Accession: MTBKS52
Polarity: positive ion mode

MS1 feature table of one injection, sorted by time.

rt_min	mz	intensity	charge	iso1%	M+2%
16.14	544.481	1.9e1	-	-	-
16.14	136.025	1.5e1	-	-	-
16.14	245.876	1.4e1	-	-	-
16.15	644.613	4.2e1	-	-	-
16.15	609.619	3.3e1	-	-	-
16.15	401.290	2.8e1	-	-	-
16.15	520.482	2.6e1	-	-	-
16.15	575.538	2.4e1	-	-	-
16.15	651.669	2.3e1	-	-	-
16.15	165.994	1.5e1	-	-	-
16.15	489.336	1.2e1	-	-	-
16.16	522.508	3.8e1	-	-	-
16.16	786.572	3.4e1	-	-	-
16.16	607.611	3.4e1	-	-	-
16.16	714.493	3.3e1	-	-	-
16.16	496.483	3.2e1	-	-	-
16.16	780.561	3.2e1	-	-	-
16.16	792.548	3.1e1	-	-	-
16.16	597.629	2.5e1	-	-	-
16.16	555.568	2.3e1	-	-	-
16.16	715.200	2.2e1	-	-	-
16.16	805.574	1.9e1	-	-	-
16.16	136.028	1.9e1	-	-	-
16.16	927.256	1.8e1	-	-	-
16.16	440.378	1.6e1	-	-	-
16.16	643.604	1.6e1	-	-	-
16.16	653.703	1.5e1	-	-	-
16.16	358.267	1.0e1	-	-	-
16.17	786.589	3.6e1	-	-	-
16.17	539.537	2.9e1	-	-	-
16.17	498.502	2.5e1	-	-	-
16.17	686.667	2.4e1	-	-	-
16.17	597.617	2.3e1	-	-	-
16.17	549.526	2.2e1	-	-	-
16.17	573.525	1.7e1	-	-	-
16.17	700.702	1.2e1	-	-	-
16.17	649.434	1.2e1	-	-	-
16.18	676.674	3.5e1	-	-	-
16.18	429.315	2.5e1	-	-	-
16.18	541.558	2.0e1	-	-	-
